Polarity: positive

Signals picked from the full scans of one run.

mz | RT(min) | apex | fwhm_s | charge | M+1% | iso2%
284.899 | 15.19 | 3.6e1 | 7 | - | - | -
871.433 | 15.19 | 3.6e1 | 6 | - | - | -
494.784 | 15.19 | 2.2e1 | 4 | - | - | -
607.556 | 15.19 | 2.1e1 | 7 | - | - | -
313.899 | 15.19 | 2.0e1 | 4 | - | - | -
286.895 | 15.19 | 2.0e1 | 5 | - | - | -
524.480 | 15.20 | 5.3e1 | 4 | - | - | -
568.539 | 15.20 | 4.2e1 | 7 | - | - | -
496.450 | 15.20 | 3.6e1 | 11 | - | - | -
616.541 | 15.20 | 3.0e1 | 6 | - | - | -
510.361 | 15.20 | 2.8e1 | 10 | - | - | -
563.495 | 15.20 | 2.2e1 | 7 | - | - | -
311.241 | 15.20 | 2.1e1 | 6 | - | - | -
508.457 | 15.20 | 4.4e1 | 6 | - | - | -
548.483 | 15.20 | 4.2e1 | 9 | - | - | -
650.614 | 15.20 | 3.8e1 | 3 | - | - | -
113.968 | 15.20 | 2.7e1 | 17 | - | - | -
518.439 | 15.20 | 2.0e1 | 5 | - | - | -
504.423 | 15.20 | 1.8e1 | 3 | - | - | -
573.465 | 15.20 | 1.6e1 | 6 | - | - | -
672.601 | 15.20 | 1.6e1 | 8 | - | - | -
515.319 | 15.21 | 5.0e1 | 8 | - | - | -
142.993 | 15.21 | 4.5e1 | 4 | - | - | -
735.405 | 15.21 | 3.6e1 | 5 | - | - | -
546.454 | 15.21 | 3.3e1 | 6 | - | - | -
662.606 | 15.21 | 2.8e1 | 5 | - | - | -
660.586 | 15.21 | 2.6e1 | 4 | - | - | -
600.513 | 15.21 | 2.2e1 | 4 | - | - | -
186.976 | 15.22 | 5.3e1 | 4 | - | - | -
536.485 | 15.22 | 4.8e1 | 10 | - | - | -
618.553 | 15.22 | 4.3e1 | 9 | - | - | -
592.532 | 15.22 | 3.9e1 | 4 | - | - | -
453.762 | 15.22 | 3.2e1 | 6 | - | - | -
542.168 | 15.22 | 2.3e1 | 3 | - | - | -
676.624 | 15.22 | 2.3e1 | 10 | - | - | -
156.991 | 15.22 | 1.9e1 | 12 | - | - | -
692.648 | 15.22 | 1.8e1 | 5 | - | - | -
824.477 | 15.23 | 5.0e1 | 5 | 1 | 61 | -
223.985 | 15.23 | 4.9e1 | 27 | - | - | -
494.435 | 15.23 | 4.3e1 | 17 | - | - | -
506.432 | 15.23 | 3.0e1 | 7 | - | - | -
482.438 | 15.23 | 2.6e1 | 2 | - | - | -
114.019 | 15.24 | 3.4e1 | 28 | - | - | -
525.483 | 15.24 | 2.6e1 | 6 | - | - | -
100.965 | 15.24 | 2.5e1 | 23 | - | - | -
575.500 | 15.24 | 2.1e1 | 8 | - | - | -
677.421 | 15.24 | 2.0e1 | 3 | - | - | -
497.457 | 15.24 | 1.5e1 | 4 | - | - | -
498.472 | 15.25 | 3.2e1 | 8 | - | - | -
449.237 | 15.25 | 2.9e1 | 5 | - | - | -
313.891 | 15.25 | 2.8e1 | 10 | - | - | -
619.555 | 15.25 | 2.2e1 | 4 | - | - | -
113.521 | 15.25 | 1.4e1 | 14 | - | - | -
552.511 | 15.26 | 5.0e1 | 6 | - | - | -
702.630 | 15.26 | 1.4e1 | 8 | - | - | -
648.584 | 15.26 | 3.0e1 | 7 | - | - | -
314.270 | 15.26 | 2.9e1 | 5 | - | - | -
617.372 | 15.26 | 2.3e1 | 4 | - | - | -
100.016 | 15.27 | 6.8e1 | 39 | - | - | -
562.498 | 15.27 | 5.8e1 | 8 | - | - | -
594.542 | 15.27 | 4.5e1 | 5 | - | - | -
637.604 | 15.27 | 2.5e1 | 7 | - | - | -
591.527 | 15.27 | 2.2e1 | 7 | - | - | -
521.445 | 15.27 | 1.8e1 | 5 | - | - | -
974.447 | 15.27 | 1.7e1 | 5 | - | - | -
140.997 | 15.28 | 7.7e1 | 16 | - | - | -
471.298 | 15.28 | 6.2e1 | 5 | - | - | -
588.509 | 15.28 | 3.4e1 | 11 | - | - | -
664.623 | 15.28 | 2.7e1 | 7 | - | - | -
511.468 | 15.28 | 2.4e1 | 5 | - | - | -
589.388 | 15.28 | 1.8e1 | 4 | - | - | -
103.958 | 15.28 | 1.6e1 | 4 | - | - | -
115.970 | 15.29 | 6.9e1 | 24 | - | - | -
145.957 | 15.29 | 5.3e1 | 26 | - | - | -
624.603 | 15.29 | 2.9e1 | 7 | - | - | -
973.469 | 15.29 | 2.5e1 | 5 | - | - | -
651.612 | 15.29 | 1.8e1 | 4 | - | - | -
684.601 | 15.29 | 1.7e1 | 5 | - | - | -
101.512 | 15.30 | 3.6e1 | 15 | - | - | -
117.965 | 15.30 | 3.1e1 | 5 | - | - | -
967.470 | 15.30 | 2.4e1 | 12 | 1 | 94 | -
559.096 | 15.31 | 7.8e1 | 4 | - | - | -
592.224 | 15.31 | 5.2e1 | 7 | - | - | -
580.542 | 15.31 | 4.5e1 | 7 | - | - | -
620.565 | 15.31 | 4.2e1 | 12 | - | - | -
590.515 | 15.31 | 4.1e1 | 6 | - | - | -
423.280 | 15.31 | 4.1e1 | 4 | - | - | -
357.282 | 15.31 | 3.2e1 | 4 | - | - | -
644.564 | 15.31 | 2.9e1 | 4 | - | - | -
379.259 | 15.31 | 2.8e1 | 4 | - | - | -
543.171 | 15.31 | 2.4e1 | 5 | - | - | -
542.524 | 15.31 | 2.1e1 | 7 | - | - | -
617.524 | 15.31 | 1.9e1 | 5 | - | - | -
229.135 | 15.31 | 1.8e1 | 4 | - | - | -
527.485 | 15.31 | 1.8e1 | 4 | - | - | -
659.582 | 15.31 | 1.4e1 | 4 | - | - | -
615.213 | 15.31 | 5.6e1 | 3 | - | - | -
568.537 | 15.31 | 4.8e1 | 5 | - | - | -
520.447 | 15.31 | 4.5e1 | 14 | - | - | -
574.497 | 15.31 | 4.4e1 | 15 | - | - | -
447.226 | 15.31 | 3.8e1 | 5 | - | - | -
270.272 | 15.31 | 2.9e1 | 3 | - | - | -
591.225 | 15.31 | 2.4e1 | 6 | - | - | -
492.416 | 15.31 | 2.1e1 | 4 | - | - | -
244.881 | 15.31 | 1.7e1 | 9 | - | - | -
457.222 | 15.31 | 1.4e1 | 6 | - | - | -
640.533 | 15.31 | 1.4e1 | 6 | - | - | -
538.496 | 15.32 | 5.8e1 | 7 | - | - | -
560.096 | 15.32 | 4.6e1 | 4 | - | - | -
560.478 | 15.32 | 3.2e1 | 3 | - | - | -
561.101 | 15.32 | 3.1e1 | 5 | - | - | -
523.464 | 15.32 | 2.9e1 | 18 | - | - | -
616.537 | 15.32 | 2.8e1 | 5 | - | - | -
542.155 | 15.32 | 2.3e1 | 6 | - | - | -
427.277 | 15.33 | 7.1e1 | 8 | - | - | -
534.471 | 15.33 | 4.3e1 | 4 | - | - | -
600.359 | 15.33 | 3.8e1 | 8 | - | - | -
648.600 | 15.33 | 3.5e1 | 5 | - | - | -
314.263 | 15.33 | 3.0e1 | 5 | - | - | -
630.553 | 15.33 | 2.9e1 | 6 | - | - | -
676.606 | 15.33 | 2.5e1 | 5 | - | - | -
158.968 | 15.33 | 2.1e1 | 4 | - | - | -
571.425 | 15.33 | 2.0e1 | 3 | - | - | -
142.993 | 15.34 | 3.7e1 | 8 | - | - | -
599.382 | 15.34 | 3.0e1 | 7 | - | - | -
765.400 | 15.34 | 2.8e1 | 6 | - | - | -
614.508 | 15.34 | 2.8e1 | 6 | - | - | -
100.962 | 15.34 | 2.3e1 | 5 | - | - | -
103.962 | 15.34 | 1.9e1 | 8 | - | - | -
562.491 | 15.35 | 6.1e1 | 18 | - | - | -
568.549 | 15.35 | 3.7e1 | 11 | - | - | -
662.607 | 15.35 | 3.3e1 | 9 | - | - | -
553.508 | 15.35 | 3.2e1 | 5 | - | - | -
537.481 | 15.35 | 2.8e1 | 6 | - | - | -
509.464 | 15.35 | 2.5e1 | 3 | - | - | -
513.485 | 15.35 | 1.9e1 | 5 | - | - | -
502.386 | 15.35 | 1.8e1 | 5 | - | - | -
561.478 | 15.35 | 1.7e1 | 4 | - | - | -
604.542 | 15.36 | 4.3e1 | 6 | - | - | -
582.555 | 15.36 | 4.3e1 | 4 | - | - | -
101.013 | 15.36 | 4.1e1 | 16 | - | - | -
624.574 | 15.36 | 3.2e1 | 3 | - | - | -
600.518 | 15.36 | 3.0e1 | 5 | - | - | -
619.541 | 15.36 | 2.8e1 | 6 | - | - | -
497.453 | 15.36 | 2.2e1 | 5 | - | - | -
715.138 | 15.36 | 2.0e1 | 8 | - | - | -
578.522 | 15.37 | 5.9e1 | 14 | - | - | -
590.528 | 15.37 | 5.0e1 | 5 | - | - | -
636.599 | 15.37 | 4.2e1 | 8 | - | - | -
650.605 | 15.37 | 3.8e1 | 3 | - | - | -
539.495 | 15.37 | 3.4e1 | 2 | - | - | -
284.904 | 15.37 | 3.4e1 | 5 | - | - | -
558.466 | 15.37 | 2.9e1 | 6 | - | - | -
146.985 | 15.37 | 2.5e1 | 12 | - | - | -
631.561 | 15.37 | 1.8e1 | 8 | - | - | -
679.622 | 15.37 | 1.6e1 | 2 | - | - | -
678.610 | 15.37 | 1.9e1 | 6 | - | - | -
700.625 | 15.37 | 1.8e1 | 4 | - | - | -
594.555 | 15.38 | 5.3e1 | 7 | - | - | -
592.531 | 15.38 | 5.2e1 | 5 | - | - | -
610.571 | 15.38 | 5.1e1 | 6 | - | - | -
223.981 | 15.38 | 4.4e1 | 7 | - | - | -
574.504 | 15.38 | 4.3e1 | 4 | - | - | -
638.599 | 15.38 | 3.4e1 | 4 | - | - | -
453.758 | 15.38 | 2.2e1 | 5 | - | - | -
505.217 | 15.39 | 6.0e1 | 4 | - | - | -
510.467 | 15.39 | 5.3e1 | 12 | - | - | -
508.459 | 15.39 | 4.5e1 | 9 | - | - | -
648.589 | 15.39 | 4.2e1 | 6 | - | - | -
581.541 | 15.39 | 3.1e1 | 5 | - | - | -
827.420 | 15.39 | 2.8e1 | 7 | - | - | -
786.424 | 15.39 | 2.3e1 | 4 | - | - | -
484.461 | 15.39 | 1.9e1 | 4 | - | - | -
598.584 | 15.39 | 1.5e1 | 3 | - | - | -
505.225 | 15.40 | 6.1e1 | 7 | - | - | -
534.461 | 15.40 | 4.6e1 | 14 | - | - | -
618.548 | 15.40 | 3.9e1 | 4 | 1 | 60 | -
650.596 | 15.40 | 3.7e1 | 7 | - | - | -
663.600 | 15.40 | 2.1e1 | 6 | - | - | -
141.955 | 15.41 | 4.0e1 | 7 | - | - | -
577.508 | 15.41 | 3.0e1 | 7 | - | - | -
553.515 | 15.41 | 2.8e1 | 4 | - | - | -
535.467 | 15.41 | 2.7e1 | 4 | - | - | -
606.550 | 15.42 | 6.0e1 | 10 | - | - | -
524.487 | 15.42 | 5.4e1 | 15 | - | - | -
576.513 | 15.42 | 5.3e1 | 8 | - | - | -
457.319 | 15.42 | 4.2e1 | 4 | - | - | -
588.503 | 15.42 | 4.2e1 | 7 | - | - | -
541.165 | 15.42 | 4.0e1 | 5 | - | - | -
586.496 | 15.42 | 2.7e1 | 2 | - | - | -
700.609 | 15.42 | 2.6e1 | 3 | - | - | -
317.273 | 15.42 | 2.4e1 | 4 | - | - | -
654.547 | 15.42 | 1.8e1 | 4 | - | - | -
492.433 | 15.42 | 1.6e1 | 5 | - | - | -
185.985 | 15.42 | 1.5e1 | 4 | - | - | -
602.523 | 15.42 | 3.9e1 | 6 | - | - | -
244.885 | 15.42 | 1.6e1 | 6 | - | - | -
538.506 | 15.43 | 6.3e1 | 3 | - | - | -
383.253 | 15.43 | 5.3e1 | 8 | - | - | -
733.389 | 15.43 | 4.6e1 | 7 | 1 | 58 | -
530.445 | 15.43 | 2.1e1 | 7 | - | - | -
639.593 | 15.43 | 2.1e1 | 6 | - | - | -
103.964 | 15.43 | 2.0e1 | 9 | - | - | -
527.494 | 15.43 | 1.7e1 | 4 | - | - | -
776.393 | 15.44 | 7.6e1 | 3 | - | - | -
540.505 | 15.44 | 5.3e1 | 5 | - | - | -
492.414 | 15.44 | 2.6e1 | 5 | - | - | -
718.650 | 15.44 | 2.0e1 | 5 | - | - | -
243.878 | 15.45 | 6.0e1 | 2 | - | - | -
383.258 | 15.45 | 5.5e1 | 5 | - | - | -
630.546 | 15.45 | 3.2e1 | 7 | - | - | -
675.620 | 15.45 | 2.3e1 | 2 | - | - | -
100.966 | 15.45 | 2.3e1 | 9 | - | - | -
113.969 | 15.45 | 2.0e1 | 9 | - | - | -
560.477 | 15.46 | 4.5e1 | 5 | - | - | -
632.568 | 15.46 | 4.2e1 | 13 | - | - | -
508.247 | 15.46 | 3.7e1 | 3 | - | - | -
664.625 | 15.46 | 3.2e1 | 7 | - | - | -
284.901 | 15.46 | 3.1e1 | 16 | - | - | -
506.436 | 15.46 | 3.0e1 | 21 | - | - | -
633.568 | 15.46 | 2.8e1 | 6 | - | - | -
673.587 | 15.46 | 1.8e1 | 6 | - | - | -
167.986 | 15.46 | 1.8e1 | 5 | - | - | -
689.635 | 15.46 | 1.7e1 | 7 | - | - | -
590.514 | 15.47 | 5.4e1 | 7 | - | - | -
646.573 | 15.47 | 5.4e1 | 10 | - | - | -
496.452 | 15.47 | 4.2e1 | 5 | 1 | 51 | -
546.463 | 15.47 | 4.1e1 | 12 | - | - | -
498.475 | 15.47 | 3.2e1 | 5 | - | - | -
467.236 | 15.47 | 1.5e1 | 5 | - | - | -
729.366 | 15.48 | 6.3e1 | 5 | - | - | -
554.515 | 15.48 | 6.0e1 | 7 | - | - | -
630.556 | 15.48 | 4.4e1 | 3 | - | - | -
887.460 | 15.48 | 3.9e1 | 5 | - | - | -
690.637 | 15.48 | 2.9e1 | 3 | - | - | -
555.535 | 15.48 | 2.9e1 | 6 | - | - | -
494.773 | 15.48 | 1.8e1 | 3 | - | - | -
601.510 | 15.48 | 2.0e1 | 4 | - | - | -
183.964 | 15.48 | 1.4e1 | 3 | - | - | -
580.543 | 15.49 | 5.5e1 | 5 | - | - | -
621.564 | 15.49 | 3.5e1 | 5 | - | - | -
565.520 | 15.49 | 3.2e1 | 8 | - | - | -
541.501 | 15.49 | 2.8e1 | 3 | - | - | -
138.980 | 15.49 | 2.8e1 | 8 | - | - | -
609.565 | 15.49 | 2.7e1 | 7 | - | - | -
101.015 | 15.49 | 2.6e1 | 12 | - | - | -
463.276 | 15.50 | 5.7e1 | 3 | - | - | -
582.550 | 15.50 | 4.8e1 | 6 | - | - | -
610.590 | 15.50 | 4.1e1 | 8 | - | - | -
577.521 | 15.50 | 3.3e1 | 6 | - | - | -
617.522 | 15.50 | 2.4e1 | 3 | - | - | -
114.018 | 15.50 | 1.9e1 | 12 | - | - | -
515.326 | 15.50 | 1.9e1 | 13 | - | - | -
547.458 | 15.50 | 1.6e1 | 4 | - | - | -
182.965 | 15.51 | 6.2e1 | 7 | - | - | -
650.611 | 15.51 | 4.8e1 | 8 | - | - | -
495.262 | 15.51 | 3.9e1 | 5 | - | - | -
600.496 | 15.51 | 3.8e1 | 4 | - | - | -
664.608 | 15.51 | 3.5e1 | 5 | - | - | -
614.519 | 15.51 | 2.8e1 | 4 | - | - | -
765.415 | 15.51 | 2.3e1 | 4 | - | - | -
677.624 | 15.51 | 2.2e1 | 3 | - | - | -
114.022 | 15.51 | 1.7e1 | 5 | - | - | -
335.295 | 15.51 | 1.4e1 | 4 | - | - | -
618.558 | 15.52 | 6.2e1 | 7 | - | - | -
610.574 | 15.52 | 5.0e1 | 4 | - | - | -
560.486 | 15.52 | 4.4e1 | 7 | - | - | -
674.604 | 15.52 | 3.4e1 | 7 | - | - | -
637.606 | 15.52 | 2.7e1 | 4 | - | - | -
666.646 | 15.52 | 2.6e1 | 7 | - | - | -
688.618 | 15.52 | 2.4e1 | 3 | - | - | -
457.280 | 15.52 | 2.2e1 | 4 | - | - | -
158.963 | 15.52 | 1.8e1 | 3 | - | - | -
454.413 | 15.52 | 1.7e1 | 5 | - | - | -
101.973 | 15.52 | 1.4e1 | 3 | - | - | -
608.565 | 15.53 | 6.6e1 | 23 | - | - | -
540.513 | 15.53 | 6.2e1 | 16 | - | - | -
652.619 | 15.53 | 4.1e1 | 6 | - | - | -
427.279 | 15.53 | 3.8e1 | 7 | - | - | -
567.531 | 15.53 | 3.1e1 | 13 | - | - | -
535.471 | 15.53 | 2.2e1 | 4 | - | - | -
578.521 | 15.53 | 7.4e1 | 8 | - | - | -
632.559 | 15.53 | 5.0e1 | 10 | - | - | -
512.482 | 15.53 | 3.6e1 | 4 | - | - | -
591.512 | 15.53 | 3.5e1 | 4 | - | - | -
165.991 | 15.53 | 3.4e1 | 6 | - | - | -
142.992 | 15.53 | 3.4e1 | 7 | - | - | -
662.611 | 15.53 | 3.3e1 | 5 | - | - | -
603.523 | 15.53 | 2.9e1 | 3 | - | - | -
482.436 | 15.53 | 2.6e1 | 10 | - | - | -
642.549 | 15.53 | 2.4e1 | 5 | - | - | -
511.453 | 15.53 | 2.0e1 | 3 | - | - | -
406.302 | 15.53 | 1.6e1 | 3 | - | - | -
551.493 | 15.54 | 3.3e1 | 9 | - | - | -
529.219 | 15.54 | 3.1e1 | 5 | - | - | -
619.556 | 15.54 | 2.8e1 | 4 | - | - | -
527.505 | 15.54 | 2.2e1 | 6 | - | - | -
485.262 | 15.54 | 1.9e1 | 5 | - | - | -
702.642 | 15.54 | 1.9e1 | 4 | - | - | -
699.595 | 15.54 | 1.4e1 | 4 | - | - | -
524.477 | 15.55 | 5.9e1 | 7 | - | - | -
586.489 | 15.55 | 2.8e1 | 5 | - | - | -
647.574 | 15.55 | 2.7e1 | 7 | - | - | -
245.873 | 15.55 | 2.4e1 | 6 | - | - | -
100.963 | 15.55 | 1.5e1 | 4 | - | - | -
580.537 | 15.56 | 6.4e1 | 7 | - | - | -
243.881 | 15.56 | 5.1e1 | 10 | - | - | -
496.461 | 15.56 | 3.0e1 | 3 | - | - | -
677.615 | 15.56 | 2.8e1 | 4 | - | - | -
497.450 | 15.56 | 1.8e1 | 4 | - | - | -
466.397 | 15.56 | 1.7e1 | 4 | - | - | -
144.985 | 15.57 | 6.3e1 | 21 | - | - | -
560.475 | 15.57 | 3.4e1 | 4 | - | - | -
514.491 | 15.57 | 2.1e1 | 5 | - | - | -
522.467 | 15.58 | 5.7e1 | 15 | - | - | -
632.573 | 15.58 | 4.0e1 | 5 | - | - | -
605.533 | 15.58 | 2.7e1 | 5 | - | - | -
570.542 | 15.58 | 2.6e1 | 4 | - | - | -
579.528 | 15.59 | 3.4e1 | 4 | - | - | -
509.459 | 15.59 | 2.6e1 | 5 | - | - | -
564.509 | 15.59 | 7.9e1 | 23 | 1 | 56 | -
223.985 | 15.59 | 4.8e1 | 9 | - | - | -
664.627 | 15.59 | 4.0e1 | 10 | - | - | -
644.559 | 15.59 | 3.3e1 | 7 | - | - | -
652.608 | 15.59 | 3.2e1 | 5 | - | - | -
617.554 | 15.59 | 2.4e1 | 4 | - | - | -
535.463 | 15.59 | 2.3e1 | 10 | - | - | -
689.637 | 15.59 | 1.8e1 | 8 | - | - | -
616.368 | 15.60 | 4.9e1 | 5 | - | - | -
338.328 | 15.60 | 4.5e1 | 7 | - | - | -
317.203 | 15.60 | 3.9e1 | 3 | - | - | -
100.017 | 15.60 | 3.7e1 | 21 | - | - | -
623.589 | 15.60 | 3.4e1 | 6 | - | - | -
181.121 | 15.60 | 2.7e1 | 5 | - | - | -
612.588 | 15.60 | 2.7e1 | 4 | - | - | -
665.362 | 15.60 | 2.6e1 | 4 | - | - | -
529.226 | 15.60 | 2.4e1 | 4 | - | - | -
758.511 | 15.60 | 2.0e1 | 4 | - | - | -
590.519 | 15.61 | 7.7e1 | 11 | - | - | -
606.558 | 15.61 | 6.7e1 | 7 | - | - | -
648.591 | 15.61 | 5.2e1 | 8 | - | - | -
602.519 | 15.61 | 4.9e1 | 8 | - | - | -
512.475 | 15.61 | 3.4e1 | 5 | - | - | -
115.970 | 15.61 | 2.7e1 | 10 | - | - | -
651.624 | 15.61 | 2.1e1 | 4 | - | - | -
582.554 | 15.62 | 5.2e1 | 4 | - | - | -
577.509 | 15.62 | 3.8e1 | 6 | - | - | -
142.995 | 15.62 | 2.8e1 | 5 | - | - | -
561.476 | 15.62 | 2.3e1 | 7 | - | - | -
138.981 | 15.62 | 2.1e1 | 4 | - | - | -
141.985 | 15.63 | 7.2e1 | 6 | - | - | -
632.559 | 15.63 | 5.0e1 | 8 | - | - | -
560.485 | 15.63 | 4.9e1 | 8 | - | - | -
383.249 | 15.63 | 4.6e1 | 6 | - | - | -
593.550 | 15.63 | 4.1e1 | 7 | - | - | -
553.515 | 15.63 | 3.9e1 | 10 | - | - | -
614.520 | 15.63 | 3.3e1 | 4 | - | - | -
525.486 | 15.63 | 2.5e1 | 4 | - | - | -
520.449 | 15.64 | 3.8e1 | 4 | - | - | -
555.522 | 15.64 | 3.1e1 | 3 | - | - | -
569.534 | 15.64 | 3.0e1 | 4 | - | - | -
679.640 | 15.64 | 2.0e1 | 4 | - | - | -
550.495 | 15.64 | 7.7e1 | 26 | - | - | -
646.584 | 15.64 | 5.0e1 | 6 | - | - | -
313.260 | 15.64 | 4.7e1 | 2 | - | - | -
101.511 | 15.64 | 3.2e1 | 12 | - | - | -
541.522 | 15.64 | 3.0e1 | 6 | - | - | -
509.445 | 15.64 | 1.9e1 | 7 | - | - | -
659.590 | 15.64 | 1.8e1 | 3 | - | - | -
578.528 | 15.65 | 7.8e1 | 5 | - | - | -
562.499 | 15.65 | 7.0e1 | 10 | - | - | -
644.570 | 15.65 | 3.7e1 | 19 | 1 | 38 | -
702.637 | 15.65 | 2.7e1 | 9 | - | - | -
765.414 | 15.65 | 2.5e1 | 5 | - | - | -
682.557 | 15.65 | 2.4e1 | 7 | - | - | -
110.026 | 15.65 | 2.3e1 | 4 | - | - | -
504.427 | 15.65 | 1.8e1 | 6 | - | - | -
138.978 | 15.65 | 1.8e1 | 5 | - | - | -
524.488 | 15.66 | 6.6e1 | 4 | - | - | -
574.487 | 15.66 | 6.0e1 | 8 | - | - | -
624.596 | 15.66 | 5.0e1 | 7 | - | - | -
672.591 | 15.66 | 3.3e1 | 5 | - | - | -
619.555 | 15.66 | 3.2e1 | 5 | - | - | -
669.575 | 15.66 | 2.2e1 | 5 | - | - | -
453.763 | 15.66 | 1.8e1 | 5 | - | - | -
549.382 | 15.67 | 7.0e1 | 6 | - | - | -
406.308 | 15.67 | 5.5e1 | 3 | - | - | -
522.462 | 15.67 | 4.8e1 | 8 | - | - | -
510.466 | 15.67 | 4.7e1 | 8 | - | - | -
537.483 | 15.67 | 3.6e1 | 5 | - | - | -
525.478 | 15.67 | 2.6e1 | 6 | - | - | -
576.508 | 15.68 | 7.1e1 | 15 | - | - | -
144.986 | 15.68 | 5.9e1 | 6 | - | - | -
591.518 | 15.68 | 5.1e1 | 12 | - | - | -
338.323 | 15.68 | 4.8e1 | 3 | - | - | -
567.405 | 15.68 | 4.6e1 | 4 | - | - | -
616.530 | 15.68 | 4.3e1 | 5 | - | - | -
587.338 | 15.68 | 3.6e1 | 4 | - | - | -
506.308 | 15.68 | 2.9e1 | 4 | - | - | -
939.526 | 15.68 | 2.3e1 | 7 | - | - | -
